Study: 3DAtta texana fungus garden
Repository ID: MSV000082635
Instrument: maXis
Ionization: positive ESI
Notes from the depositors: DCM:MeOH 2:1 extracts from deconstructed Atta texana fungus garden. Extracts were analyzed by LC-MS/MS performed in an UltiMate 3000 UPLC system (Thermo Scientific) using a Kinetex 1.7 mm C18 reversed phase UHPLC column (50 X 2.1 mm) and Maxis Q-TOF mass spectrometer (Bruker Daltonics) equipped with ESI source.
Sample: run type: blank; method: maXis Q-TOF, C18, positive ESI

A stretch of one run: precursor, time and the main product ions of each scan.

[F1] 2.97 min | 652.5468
mz = 147.111; 169.173; 170.176; 185.207; 197.173; 211.195; 213.209; 227.153; 244.185; 245.188; 310.286; 311.287; 440.350; 652.545
Abund = 14; 15; 3; 7; 8; 3; 16; 4; 100; 13; 13; 3; 15; 3

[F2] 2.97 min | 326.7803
mz = 130.081; 147.112; 169.174; 185.207; 197.173; 198.174; 211.193; 213.209; 227.161; 244.185; 245.190; 311.280; 325.231; 325.272
Abund = 9; 35; 37; 29; 19; 10; 12; 22; 19; 100; 14; 9; 7; 6

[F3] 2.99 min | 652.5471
mz = 147.110; 169.173; 170.174; 185.208; 197.173; 213.208; 214.211; 244.185; 245.182; 246.190; 310.283; 409.372; 440.354; 441.355
Abund = 17; 12; 3; 6; 12; 15; 4; 100; 6; 4; 12; 3; 6; 4

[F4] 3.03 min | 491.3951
mz = 119.077; 136.107; 169.173; 175.032; 183.180; 185.054; 190.175; 229.208; 230.214; 235.202; 236.198; 268.181; 339.667; 442.147
Abund = 6; 44; 6; 7; 7; 6; 6; 100; 12; 34; 10; 8; 6; 6

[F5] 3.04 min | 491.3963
mz = 136.107; 175.067; 190.166; 195.080; 229.128; 229.208; 230.216; 231.212; 235.193; 261.203; 277.105; 278.206; 283.131; 406.230
Abund = 46; 5; 5; 6; 5; 100; 15; 8; 14; 5; 6; 6; 5; 5

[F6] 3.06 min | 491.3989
mz = 136.107; 169.168; 229.207; 230.208; 235.199; 237.162; 283.132; 283.221; 303.182; 303.285; 376.185; 405.017; 455.074; 464.869
Abund = 32; 7; 100; 20; 8; 8; 7; 8; 8; 7; 7; 6; 7; 7

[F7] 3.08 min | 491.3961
mz = 119.037; 136.107; 137.111; 155.185; 183.193; 190.162; 229.208; 230.206; 235.197; 263.199; 278.162; 285.135; 291.186; 305.682
Abund = 3; 47; 8; 2; 6; 4; 100; 10; 29; 3; 2; 2; 3; 2

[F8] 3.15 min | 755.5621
mz = 115.112; 167.115; 212.150; 226.169; 227.189; 229.208; 244.183; 413.303; 423.321; 440.351; 441.355; 472.350; 622.172; 755.567
Abund = 11; 12; 60; 21; 10; 100; 16; 16; 11; 72; 22; 14; 40; 9

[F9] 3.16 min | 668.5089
mz = 184.153; 195.121; 201.171; 212.151; 229.204; 309.222; 343.274; 423.314; 440.348; 441.351; 540.127; 541.131; 622.167; 623.174
Abund = 4; 4; 3; 16; 26; 5; 4; 3; 13; 5; 5; 3; 100; 13

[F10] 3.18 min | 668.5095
mz = 184.152; 201.172; 212.150; 213.156; 229.206; 230.215; 309.215; 343.276; 440.351; 441.355; 540.137; 541.139; 622.169; 623.171
Abund = 6; 7; 13; 4; 32; 3; 4; 3; 15; 5; 8; 3; 100; 18

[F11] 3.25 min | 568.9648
mz = 133.095; 169.176; 213.135; 226.170; 230.166; 231.164; 232.168; 329.256; 339.279; 455.397; 468.349; 469.346; 485.379; 553.467
Abund = 8; 6; 12; 22; 100; 9; 6; 7; 17; 6; 24; 8; 5; 8

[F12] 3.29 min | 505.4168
mz = 136.106; 149.054; 161.051; 170.999; 181.149; 201.193; 221.172; 223.150; 229.208; 230.210; 249.214; 285.281; 379.081; 396.258
Abund = 28; 4; 5; 4; 5; 5; 6; 5; 100; 13; 14; 5; 5; 5

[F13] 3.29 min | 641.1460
mz = 177.117; 221.108; 223.157; 251.222; 313.277; 329.091; 365.253; 375.266; 389.198; 564.911; 583.147; 602.158; 603.148; 638.147
Abund = 8; 9; 10; 9; 8; 8; 7; 7; 7; 8; 11; 100; 13; 8

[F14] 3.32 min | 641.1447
mz = 347.088; 359.262; 426.199; 444.874; 499.226; 540.123; 541.137; 562.137; 582.133; 602.155; 603.163; 604.173; 639.105; 641.152
Abund = 10; 12; 8; 8; 10; 8; 9; 9; 12; 100; 17; 11; 10; 21

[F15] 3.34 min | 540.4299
mz = 155.150; 176.109; 200.186; 215.189; 216.191; 228.187; 265.207; 308.260; 309.753; 336.776; 391.314; 409.334; 417.835; 519.411
Abund = 9; 8; 57; 100; 12; 21; 10; 12; 11; 9; 8; 8; 9; 10

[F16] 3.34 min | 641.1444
mz = 109.054; 261.130; 300.948; 369.225; 443.163; 458.088; 497.237; 518.125; 522.124; 602.157; 603.168; 618.897; 622.166; 641.145
Abund = 6; 5; 6; 6; 6; 5; 10; 6; 6; 100; 19; 7; 7; 10

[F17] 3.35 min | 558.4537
mz = 166.131; 167.155; 171.191; 195.158; 199.190; 239.115; 263.085; 263.198; 264.202; 283.169; 360.273; 361.276; 379.757; 422.803
Abund = 6; 8; 7; 11; 8; 5; 5; 100; 13; 5; 86; 20; 5; 4

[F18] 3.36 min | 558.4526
mz = 125.109; 126.082; 183.161; 195.161; 199.189; 263.198; 264.204; 293.169; 324.237; 360.276; 361.277; 381.176; 446.345; 448.784
Abund = 5; 11; 5; 17; 14; 87; 48; 5; 5; 100; 35; 6; 5; 5

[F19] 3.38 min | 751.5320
mz = 136.109; 166.128; 169.171; 197.172; 209.139; 233.177; 261.186; 262.182; 263.198; 326.245; 360.273; 461.347; 489.342; 751.540
Abund = 48; 32; 31; 30; 32; 29; 65; 29; 69; 44; 24; 24; 100; 74

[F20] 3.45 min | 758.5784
mz = 199.155; 217.183; 227.155; 229.170; 245.182; 247.182; 268.231; 326.247; 344.259; 345.269; 491.363; 588.433; 589.435; 758.579
Abund = 14; 21; 33; 8; 15; 7; 12; 7; 100; 20; 10; 33; 11; 9

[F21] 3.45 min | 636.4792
mz = 121.113; 211.189; 233.183; 233.213; 234.186; 241.158; 261.182; 261.218; 262.178; 279.200; 280.195; 358.296; 376.269; 377.271
Abund = 8; 14; 100; 17; 12; 9; 56; 10; 9; 11; 9; 7; 15; 7

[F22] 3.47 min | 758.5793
mz = 169.136; 171.150; 199.154; 217.183; 227.154; 229.170; 245.184; 247.183; 268.230; 344.260; 345.264; 491.358; 588.432; 589.440
Abund = 5; 5; 9; 24; 34; 8; 14; 5; 13; 100; 21; 8; 22; 9

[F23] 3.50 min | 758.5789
mz = 217.188; 227.152; 245.187; 268.233; 317.246; 326.239; 344.261; 345.266; 415.324; 471.332; 588.433; 589.446; 622.169; 714.147
Abund = 20; 31; 13; 8; 7; 7; 100; 11; 14; 8; 18; 10; 10; 7

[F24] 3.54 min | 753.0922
mz = 173.168; 215.189; 226.173; 316.256; 340.238; 453.354; 522.382; 540.423; 622.174; 635.494; 638.493; 653.504; 654.513; 751.585
Abund = 14; 100; 16; 24; 19; 56; 12; 14; 29; 22; 19; 38; 31; 12

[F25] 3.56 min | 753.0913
mz = 129.085; 179.107; 215.189; 216.193; 226.169; 316.256; 340.240; 357.273; 453.364; 622.164; 638.483; 638.519; 639.487; 653.514
Abund = 17; 16; 100; 15; 24; 26; 50; 17; 25; 38; 16; 26; 16; 47

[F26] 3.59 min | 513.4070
mz = 120.110; 171.193; 199.192; 217.186; 217.213; 227.151; 245.170; 246.175; 251.178; 342.267; 359.294; 455.374; 456.381; 486.374
Abund = 18; 16; 10; 16; 10; 15; 100; 12; 12; 43; 13; 20; 24; 18

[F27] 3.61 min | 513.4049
mz = 120.107; 167.154; 171.190; 217.184; 227.156; 245.172; 342.257; 343.265; 358.296; 427.366; 455.369; 472.395; 473.397; 486.378
Abund = 21; 9; 34; 19; 11; 100; 24; 15; 13; 11; 40; 19; 10; 13

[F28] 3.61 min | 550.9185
mz = 155.114; 183.194; 213.138; 217.189; 230.168; 231.169; 235.197; 245.183; 252.194; 263.197; 321.240; 337.299; 365.304; 399.296
Abund = 9; 17; 11; 18; 100; 21; 24; 14; 11; 9; 8; 27; 27; 7

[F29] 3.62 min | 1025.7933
mz = 342.260; 455.366; 583.461; 584.466; 653.556; 684.566; 781.638; 782.639; 783.642; 827.616; 828.614; 828.689; 829.611; 1025.797
Abund = 10; 9; 30; 14; 10; 8; 38; 13; 7; 100; 49; 7; 7; 46

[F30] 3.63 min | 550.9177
mz = 136.107; 155.117; 183.192; 213.142; 230.167; 231.167; 235.195; 240.222; 245.183; 252.193; 263.205; 337.300; 365.294; 399.299
Abund = 21; 22; 22; 16; 100; 22; 23; 11; 13; 24; 11; 60; 12; 16

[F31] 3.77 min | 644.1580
mz = 141.145; 328.220; 402.042; 408.401; 438.042; 479.090; 535.310; 562.128; 582.133; 602.159; 603.153; 638.115; 640.098; 644.161
Abund = 9; 9; 11; 10; 9; 8; 10; 9; 10; 32; 22; 9; 12; 100

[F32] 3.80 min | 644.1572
mz = 151.113; 211.191; 263.113; 331.032; 340.250; 354.309; 399.079; 399.303; 417.104; 507.367; 582.158; 602.162; 603.161; 644.157
Abund = 11; 9; 10; 10; 14; 11; 12; 10; 9; 9; 15; 65; 12; 100

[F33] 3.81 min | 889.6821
mz = 217.184; 229.207; 235.200; 263.206; 270.206; 286.235; 360.273; 383.317; 384.322; 479.389; 604.459; 627.491; 628.497; 889.678
Abund = 12; 17; 9; 6; 6; 8; 11; 100; 20; 8; 7; 35; 19; 18

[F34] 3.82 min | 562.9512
mz = 171.191; 199.153; 199.191; 227.155; 229.173; 245.185; 326.248; 342.257; 344.262; 358.301; 427.365; 455.373; 456.368; 472.409
Abund = 45; 68; 41; 73; 48; 46; 30; 35; 87; 28; 35; 100; 33; 23

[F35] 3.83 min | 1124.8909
mz = 134.051; 293.245; 455.369; 473.357; 583.454; 583.490; 584.462; 653.556; 781.631; 783.637; 926.709; 927.711; 928.714; 1124.898
Abund = 10; 10; 10; 14; 25; 25; 20; 11; 44; 18; 100; 68; 26; 65

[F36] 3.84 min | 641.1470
mz = 147.160; 283.151; 327.075; 328.083; 348.951; 374.905; 425.669; 483.787; 521.469; 582.157; 602.159; 603.170; 638.115; 641.156
Abund = 5; 8; 6; 6; 6; 5; 5; 6; 6; 9; 100; 10; 9; 10

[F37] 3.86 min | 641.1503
mz = 146.107; 257.140; 301.244; 303.230; 320.186; 401.085; 402.898; 414.308; 415.262; 523.146; 602.161; 603.160; 638.118; 641.154
Abund = 7; 7; 7; 7; 11; 6; 7; 7; 7; 8; 100; 23; 7; 19

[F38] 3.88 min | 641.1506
mz = 212.193; 284.205; 342.317; 392.095; 394.032; 394.060; 484.231; 521.685; 562.131; 582.170; 602.096; 602.166; 603.164; 641.146
Abund = 16; 18; 17; 18; 15; 21; 23; 20; 16; 21; 15; 100; 30; 39

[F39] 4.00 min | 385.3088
mz = 95.109; 96.110; 143.124; 186.135; 191.058; 207.062; 233.111; 237.104; 247.187; 292.040; 317.154; 329.300; 360.332; 385.308
Abund = 7; 6; 7; 6; 6; 6; 8; 6; 9; 7; 8; 7; 6; 100

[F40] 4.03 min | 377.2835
mz = 95.111; 107.074; 135.111; 139.115; 172.061; 205.100; 207.222; 209.166; 210.166; 223.144; 224.146; 330.296; 351.216; 375.336
Abund = 8; 15; 100; 9; 8; 8; 8; 35; 9; 7; 7; 10; 9; 10

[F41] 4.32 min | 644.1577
mz = 100.972; 136.143; 209.168; 247.067; 346.150; 361.304; 362.071; 374.050; 389.218; 474.088; 505.714; 518.118; 602.153; 644.158
Abund = 11; 9; 29; 11; 9; 8; 9; 9; 10; 8; 10; 11; 58; 100

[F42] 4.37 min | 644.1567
mz = 107.079; 125.012; 176.156; 195.088; 197.160; 209.163; 243.149; 299.161; 352.043; 552.684; 582.149; 602.164; 622.170; 644.156
Abund = 13; 13; 11; 13; 11; 15; 16; 13; 11; 12; 11; 22; 13; 100

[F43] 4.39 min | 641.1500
mz = 193.131; 215.192; 276.200; 295.243; 310.234; 357.658; 358.096; 374.935; 396.098; 540.132; 582.104; 602.162; 603.158; 641.155
Abund = 13; 13; 12; 13; 13; 14; 12; 12; 17; 12; 13; 100; 20; 20

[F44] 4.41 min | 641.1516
mz = 97.124; 109.092; 275.118; 326.954; 332.292; 375.214; 425.180; 532.737; 535.210; 582.149; 602.159; 603.153; 622.160; 641.156
Abund = 13; 14; 13; 12; 13; 14; 12; 14; 13; 16; 100; 16; 17; 27

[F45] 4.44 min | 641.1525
mz = 109.087; 139.147; 147.119; 196.987; 279.060; 328.139; 376.276; 383.005; 567.326; 582.132; 602.159; 603.152; 605.294; 625.191
Abund = 16; 10; 9; 10; 10; 10; 11; 9; 9; 11; 100; 9; 9; 13

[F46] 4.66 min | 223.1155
mz = 105.022; 161.173; 162.142; 163.014; 189.074; 189.969; 191.047; 192.052; 207.012; 207.078; 208.081; 209.060; 210.064; 215.030
Abund = 10; 15; 13; 16; 10; 11; 100; 23; 11; 97; 22; 86; 23; 11

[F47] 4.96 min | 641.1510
mz = 99.063; 147.158; 191.161; 198.157; 220.140; 259.129; 324.217; 386.193; 435.098; 456.098; 462.960; 540.173; 602.155; 641.159
Abund = 18; 14; 14; 14; 14; 18; 14; 16; 14; 15; 14; 14; 100; 29

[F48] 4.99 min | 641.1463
mz = 105.096; 213.098; 237.168; 272.695; 277.095; 305.239; 307.061; 355.258; 396.281; 501.322; 565.317; 585.286; 602.162; 603.143
Abund = 18; 13; 11; 10; 14; 14; 11; 13; 10; 13; 12; 11; 100; 18

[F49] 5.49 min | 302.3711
mz = 105.103; 106.108; 107.110; 121.099; 134.136; 150.134; 159.149; 168.030; 188.131; 196.145; 230.180; 257.127; 284.354; 302.372
Abund = 5; 12; 5; 4; 7; 5; 5; 6; 4; 5; 4; 4; 10; 100

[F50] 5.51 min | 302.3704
mz = 102.119; 129.084; 193.085; 207.175; 211.072; 229.170; 230.180; 233.115; 245.082; 248.970; 263.169; 284.357; 285.358; 302.371
Abund = 6; 7; 10; 7; 8; 7; 10; 7; 7; 8; 6; 20; 8; 100

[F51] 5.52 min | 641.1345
mz = 120.110; 197.176; 203.040; 207.175; 248.988; 288.171; 299.108; 315.223; 334.203; 338.291; 481.381; 602.144; 603.163; 632.592
Abund = 12; 11; 13; 11; 18; 13; 14; 14; 13; 11; 13; 100; 11; 16

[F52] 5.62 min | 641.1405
mz = 95.051; 97.051; 99.102; 107.075; 180.140; 324.966; 385.135; 397.110; 510.430; 522.115; 539.078; 540.126; 602.144; 622.147
Abund = 22; 22; 25; 20; 23; 20; 21; 22; 21; 20; 20; 22; 100; 25

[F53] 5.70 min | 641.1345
mz = 111.066; 167.085; 187.064; 195.156; 263.131; 275.158; 315.144; 333.270; 432.301; 456.098; 479.290; 513.243; 556.351; 602.148
Abund = 19; 18; 15; 15; 16; 16; 16; 20; 17; 16; 15; 18; 23; 100

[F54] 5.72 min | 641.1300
mz = 109.129; 143.125; 150.099; 228.073; 254.208; 259.219; 287.168; 426.935; 471.134; 602.144; 603.146; 638.101; 639.508; 641.138
Abund = 22; 22; 25; 22; 23; 31; 23; 23; 27; 100; 29; 23; 23; 49

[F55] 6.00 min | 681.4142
mz = 136.116; 175.141; 297.242; 308.129; 334.864; 383.337; 405.260; 471.337; 477.090; 591.389; 622.151; 623.156; 635.392; 681.404
Abund = 10; 14; 13; 9; 10; 10; 10; 10; 11; 26; 19; 13; 14; 100

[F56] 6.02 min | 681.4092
mz = 97.087; 100.098; 123.068; 151.112; 186.104; 245.166; 287.205; 316.283; 558.136; 591.386; 592.427; 622.132; 623.156; 681.413
Abund = 11; 10; 11; 11; 13; 10; 11; 10; 15; 37; 14; 11; 14; 100

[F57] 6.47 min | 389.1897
mz = 167.091; 169.070; 207.072; 223.110; 224.108; 225.089; 226.091; 227.082; 228.073; 281.105; 282.114; 285.065; 299.122; 300.115
Abund = 9; 4; 12; 42; 8; 100; 11; 16; 5; 7; 6; 5; 39; 8

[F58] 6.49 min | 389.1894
mz = 149.057; 207.075; 223.111; 225.090; 226.093; 227.074; 228.072; 271.141; 297.003; 299.120; 300.117; 370.164; 371.167; 387.159
Abund = 19; 13; 41; 100; 18; 20; 15; 16; 12; 56; 17; 32; 15; 23

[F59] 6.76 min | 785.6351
mz = 123.146; 149.123; 157.136; 161.090; 163.109; 184.110; 185.119; 208.045; 209.051; 237.158; 285.246; 328.061; 533.526; 785.643
Abund = 11; 9; 16; 11; 14; 100; 10; 16; 9; 21; 15; 10; 9; 11

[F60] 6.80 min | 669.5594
mz = 97.093; 135.063; 207.154; 265.199; 281.200; 288.012; 298.250; 311.187; 469.384; 478.091; 540.115; 622.150; 623.116; 623.153
Abund = 4; 3; 3; 3; 3; 4; 4; 4; 3; 5; 12; 100; 6; 22
